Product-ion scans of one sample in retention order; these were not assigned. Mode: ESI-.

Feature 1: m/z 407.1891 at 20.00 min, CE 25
339.201 = 100; 119.946 = 12; 92.927 = 12; 102.956 = 11; 112.985 = 11; 100.075 = 8; 100.084 = 7

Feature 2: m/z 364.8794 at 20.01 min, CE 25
92.927 = 100; 102.956 = 73; 228.903 = 35; 297.153 = 29; 170.944 = 17; 215.162 = 14; 160.915 = 12; 112.985 = 11; 215.182 = 9; 297.240 = 8; 108.051 = 7

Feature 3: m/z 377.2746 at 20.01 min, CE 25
104.953 = 100; 112.985 = 27; 215.151 = 16; 157.012 = 15; 172.941 = 14; 240.930 = 13; 309.176 = 12; 102.957 = 10; 77.069 = 9; 243.080 = 9; 292.995 = 9; 90.931 = 8; 75.884 = 8

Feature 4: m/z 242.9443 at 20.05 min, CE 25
174.956 = 100; 146.961 = 26; 122.894 = 6; 214.041 = 5; 92.927 = 3

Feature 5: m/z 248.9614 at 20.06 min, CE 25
112.985 = 100

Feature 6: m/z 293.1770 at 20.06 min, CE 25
236.106 = 100; 293.180 = 70; 221.155 = 70; 157.012 = 58; 89.024 = 52; 220.147 = 19; 156.895 = 11; 112.985 = 10; 92.927 = 7; 208.065 = 6; 216.020 = 6; 166.924 = 5; 224.993 = 5; 96.921 = 5; 137.823 = 4

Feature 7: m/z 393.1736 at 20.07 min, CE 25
325.186 = 100; 104.953 = 20; 213.751 = 16; 213.775 = 15; 112.985 = 12; 121.943 = 12; 92.927 = 9; 93.928 = 9; 119.946 = 8; 301.949 = 8; 249.745 = 7

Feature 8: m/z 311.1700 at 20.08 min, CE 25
311.170 = 100; 174.956 = 22; 92.927 = 3; 146.961 = 2; 242.945 = 1; 102.956 = 1

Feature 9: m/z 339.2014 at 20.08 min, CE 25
339.201 = 100; 119.947 = 2; 112.985 = 2; 215.270 = 2; 203.937 = 2; 129.975 = 1; 271.228 = 1; 298.353 = 1; 185.897 = 1

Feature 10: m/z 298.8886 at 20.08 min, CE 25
94.924 = 100; 102.956 = 25; 104.953 = 23; 216.243 = 5; 102.949 = 5; 220.881 = 4; 137.042 = 4; 273.780 = 4; 92.928 = 3; 230.901 = 3

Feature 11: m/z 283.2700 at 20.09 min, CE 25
146.983 = 100; 89.024 = 47; 215.035 = 33; 146.967 = 26; 78.918 = 20; 119.875 = 15

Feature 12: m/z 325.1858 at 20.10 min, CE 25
325.186 = 100; 104.953 = 4; 121.943 = 2; 189.008 = 2; 92.927 = 1; 119.947 = 1; 144.904 = 1; 265.151 = 1; 112.984 = 1; 102.956 = 1; 217.166 = 1; 97.948 = 1; 225.256 = 1

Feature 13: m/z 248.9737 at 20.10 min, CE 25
112.985 = 100; 248.974 = 59

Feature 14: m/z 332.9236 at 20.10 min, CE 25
112.985 = 100; 265.148 = 21; 180.973 = 8; 94.924 = 4; 217.944 = 4; 196.963 = 3

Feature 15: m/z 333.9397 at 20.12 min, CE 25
129.975 = 100; 197.963 = 5; 112.985 = 4; 266.153 = 3

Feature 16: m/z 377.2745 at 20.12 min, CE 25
104.953 = 100; 112.985 = 22; 240.931 = 13; 215.009 = 12; 172.941 = 11; 102.956 = 10; 157.011 = 8; 267.102 = 7; 328.361 = 7; 315.049 = 7; 130.064 = 7

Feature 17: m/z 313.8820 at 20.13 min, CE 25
119.946 = 100; 201.994 = 10; 92.927 = 8; 78.915 = 5

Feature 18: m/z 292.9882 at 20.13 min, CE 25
236.106 = 100; 221.155 = 67; 157.012 = 48; 89.024 = 42; 220.147 = 13; 92.927 = 7; 156.895 = 7; 218.194 = 6; 112.985 = 6; 121.097 = 5; 219.961 = 5; 102.956 = 5; 157.083 = 5; 128.876 = 5; 166.115 = 4; 124.142 = 4

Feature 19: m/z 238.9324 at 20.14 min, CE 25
102.956 = 100; 112.985 = 9

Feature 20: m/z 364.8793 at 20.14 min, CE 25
92.927 = 100; 102.956 = 80; 297.154 = 35; 228.904 = 33; 170.944 = 20; 160.915 = 12; 191.105 = 6

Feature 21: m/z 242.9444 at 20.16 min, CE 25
174.956 = 100; 146.961 = 25; 122.894 = 7; 92.927 = 5

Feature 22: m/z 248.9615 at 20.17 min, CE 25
112.985 = 100

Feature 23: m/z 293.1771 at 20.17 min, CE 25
236.106 = 100; 221.155 = 75; 293.179 = 75; 89.024 = 50; 157.012 = 48; 220.148 = 15; 92.927 = 12; 156.896 = 10; 214.929 = 8; 224.990 = 8; 208.065 = 6; 214.909 = 5; 248.900 = 4; 112.933 = 4

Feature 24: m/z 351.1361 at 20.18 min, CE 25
283.265 = 100; 146.983 = 88; 146.967 = 57; 351.135 = 49; 213.967 = 44; 236.106 = 43; 102.957 = 27; 221.155 = 26; 293.179 = 26; 142.947 = 24; 333.002 = 23; 157.012 = 22; 213.945 = 21; 112.985 = 13; 98.956 = 12; 89.024 = 12; 94.873 = 12; 83.072 = 11; 142.122 = 11

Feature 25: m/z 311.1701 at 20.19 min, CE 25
311.170 = 100; 174.956 = 20; 92.927 = 3; 146.961 = 2; 102.956 = 1; 84.944 = 1; 104.953 = 1

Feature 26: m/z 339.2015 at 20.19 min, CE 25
339.201 = 100; 119.946 = 2; 203.937 = 2; 102.956 = 2; 325.165 = 1; 143.983 = 1; 83.107 = 1

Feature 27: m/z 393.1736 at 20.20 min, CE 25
325.185 = 100; 104.953 = 17; 214.752 = 12; 121.943 = 9; 189.009 = 9; 188.894 = 8; 112.985 = 8; 119.947 = 7; 268.999 = 7; 249.053 = 7; 203.082 = 6

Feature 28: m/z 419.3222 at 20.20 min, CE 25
146.982 = 100; 419.324 = 51; 351.253 = 43; 146.966 = 41; 344.912 = 41; 80.081 = 41; 99.115 = 38; 112.997 = 35; 157.012 = 33

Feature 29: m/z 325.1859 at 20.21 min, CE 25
325.186 = 100; 104.953 = 4; 121.943 = 2; 189.008 = 2; 144.903 = 1; 102.956 = 1; 265.147 = 1; 119.947 = 1; 92.927 = 1

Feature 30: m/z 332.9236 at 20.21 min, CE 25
112.985 = 100; 265.149 = 20; 180.973 = 7; 146.964 = 4

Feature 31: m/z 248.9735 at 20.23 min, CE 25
112.985 = 100; 248.974 = 54

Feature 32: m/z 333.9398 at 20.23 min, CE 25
129.975 = 100; 112.985 = 6

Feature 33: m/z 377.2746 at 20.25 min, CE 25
104.953 = 100; 112.985 = 29; 157.012 = 14; 309.175 = 13; 172.941 = 13; 240.928 = 13; 102.956 = 10; 121.944 = 10

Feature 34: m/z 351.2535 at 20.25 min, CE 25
283.265 = 100; 146.982 = 63; 351.255 = 45; 236.107 = 43; 146.966 = 32; 293.179 = 26; 221.155 = 24; 157.012 = 24; 98.956 = 21; 102.956 = 20; 142.946 = 15; 333.006 = 13; 119.947 = 11

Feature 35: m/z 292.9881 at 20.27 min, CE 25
236.106 = 100; 221.155 = 73; 89.024 = 49; 157.011 = 46; 220.148 = 13; 92.927 = 9; 215.985 = 7; 164.928 = 6; 156.895 = 6; 112.986 = 5; 156.986 = 5; 117.890 = 4

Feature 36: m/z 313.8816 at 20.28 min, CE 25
119.946 = 100; 92.927 = 9; 217.866 = 6; 201.994 = 5; 178.194 = 5

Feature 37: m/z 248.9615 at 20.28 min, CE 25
112.985 = 100

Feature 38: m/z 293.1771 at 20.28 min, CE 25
236.106 = 100; 221.155 = 80; 293.179 = 63; 157.011 = 59; 89.024 = 53; 220.147 = 18; 112.985 = 8; 156.896 = 6; 119.946 = 6; 92.927 = 6; 248.937 = 5; 164.928 = 5; 82.006 = 5

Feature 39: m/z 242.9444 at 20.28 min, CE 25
174.956 = 100; 146.961 = 24; 122.894 = 8; 92.927 = 4; 214.926 = 3

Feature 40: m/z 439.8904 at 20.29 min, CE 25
235.927 = 100; 119.947 = 18; 112.985 = 16; 135.872 = 14; 271.087 = 11

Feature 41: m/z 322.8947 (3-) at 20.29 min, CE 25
102.956 = 100; 255.234 = 43; 265.149 = 23; 112.985 = 16; 104.953 = 13; 254.924 = 10; 170.944 = 8; 146.966 = 6; 217.030 = 6; 119.947 = 6; 937.016 = 5; 79.539 = 5; 251.330 = 5

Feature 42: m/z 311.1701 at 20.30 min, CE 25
311.170 = 100; 174.956 = 22; 146.960 = 3; 92.927 = 2; 102.956 = 1; 145.084 = 1; 242.945 = 1

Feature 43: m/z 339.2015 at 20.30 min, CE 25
339.201 = 100; 119.946 = 4; 203.936 = 2; 102.956 = 2; 92.927 = 1; 112.985 = 1; 121.944 = 1; 129.976 = 1

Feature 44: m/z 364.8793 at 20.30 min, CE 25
92.927 = 100; 102.956 = 73; 297.154 = 31; 228.904 = 22; 160.916 = 12; 170.945 = 12; 84.065 = 7; 92.093 = 6; 205.037 = 6

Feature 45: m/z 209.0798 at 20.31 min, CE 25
209.081 = 100; 92.927 = 29; 125.942 = 16; 165.844 = 16; 127.870 = 15; 159.860 = 15; 87.924 = 11; 180.959 = 9; 123.946 = 7; 176.860 = 7; 180.942 = 7; 164.930 = 6; 150.962 = 6; 164.987 = 6; 164.836 = 6; 121.030 = 5; 129.867 = 5

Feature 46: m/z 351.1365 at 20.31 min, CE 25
283.265 = 100; 146.982 = 78; 351.136 = 59; 236.105 = 53; 146.966 = 46; 102.956 = 21; 221.156 = 21; 307.023 = 18; 89.024 = 18; 157.013 = 18; 293.179 = 17; 333.001 = 16; 98.956 = 14; 290.202 = 14; 114.992 = 11; 92.927 = 11; 142.946 = 10

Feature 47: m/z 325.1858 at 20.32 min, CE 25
325.186 = 100; 104.953 = 3; 121.943 = 2; 189.008 = 2; 265.149 = 1; 92.927 = 1; 102.956 = 1; 129.975 = 1; 147.052 = 1

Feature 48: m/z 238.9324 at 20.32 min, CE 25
102.956 = 100; 112.985 = 9

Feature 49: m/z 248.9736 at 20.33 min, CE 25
112.985 = 100; 248.974 = 59

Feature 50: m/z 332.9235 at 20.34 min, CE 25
112.985 = 100; 265.148 = 20; 180.973 = 7; 214.932 = 6; 92.927 = 4; 111.145 = 4; 301.906 = 3

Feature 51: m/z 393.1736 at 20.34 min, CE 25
325.185 = 100; 104.953 = 23; 216.132 = 14; 189.009 = 10; 121.943 = 10; 102.956 = 9; 144.904 = 8

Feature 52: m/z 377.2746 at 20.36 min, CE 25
104.953 = 100; 112.985 = 24; 172.942 = 15; 157.012 = 13; 240.931 = 10

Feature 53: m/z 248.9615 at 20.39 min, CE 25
112.985 = 100

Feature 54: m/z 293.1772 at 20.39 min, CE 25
236.106 = 100; 221.155 = 77; 293.179 = 72; 157.012 = 55; 89.024 = 50; 220.147 = 20; 92.927 = 13; 112.985 = 7; 156.895 = 6; 96.921 = 5

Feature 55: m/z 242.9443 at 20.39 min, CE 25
174.956 = 100; 146.961 = 28; 122.894 = 6

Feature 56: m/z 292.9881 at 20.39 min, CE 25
236.106 = 100; 221.156 = 67; 89.024 = 48; 157.012 = 45; 220.147 = 19; 156.896 = 12; 92.927 = 8; 215.974 = 6; 208.065 = 6; 185.815 = 5; 289.733 = 5; 267.055 = 5

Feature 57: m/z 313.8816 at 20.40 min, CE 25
119.946 = 100; 92.927 = 13; 201.994 = 11; 177.906 = 7; 129.975 = 7; 245.986 = 6; 126.067 = 6; 149.834 = 5

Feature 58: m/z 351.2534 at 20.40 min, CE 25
283.265 = 100; 146.983 = 72; 351.253 = 49; 146.965 = 48; 236.106 = 42; 215.155 = 27; 293.177 = 26; 221.156 = 22; 98.956 = 20; 142.946 = 19; 102.956 = 18; 307.022 = 14; 157.012 = 14; 92.927 = 12; 330.947 = 12; 126.951 = 11; 120.012 = 10

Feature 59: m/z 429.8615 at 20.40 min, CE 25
225.898 = 100; 419.265 = 31; 322.061 = 29; 192.061 = 26

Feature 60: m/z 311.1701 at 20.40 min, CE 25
311.170 = 100; 174.956 = 21; 92.927 = 4; 102.956 = 1; 146.961 = 1; 242.945 = 1; 158.976 = 1

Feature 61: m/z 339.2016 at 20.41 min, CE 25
339.201 = 100; 112.985 = 2; 102.956 = 2; 215.276 = 2; 271.228 = 2; 203.938 = 2; 119.946 = 1; 104.953 = 1; 119.837 = 1; 79.869 = 1

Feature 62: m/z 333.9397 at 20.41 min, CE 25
129.975 = 100; 112.985 = 6

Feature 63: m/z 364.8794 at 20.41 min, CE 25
92.927 = 100; 102.956 = 77; 228.903 = 27; 297.154 = 23; 170.944 = 15; 160.916 = 14; 357.244 = 6; 211.139 = 6; 170.981 = 6

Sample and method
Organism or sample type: Homo sapiens
MS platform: ABI Sciex 6600 TripleTOF
This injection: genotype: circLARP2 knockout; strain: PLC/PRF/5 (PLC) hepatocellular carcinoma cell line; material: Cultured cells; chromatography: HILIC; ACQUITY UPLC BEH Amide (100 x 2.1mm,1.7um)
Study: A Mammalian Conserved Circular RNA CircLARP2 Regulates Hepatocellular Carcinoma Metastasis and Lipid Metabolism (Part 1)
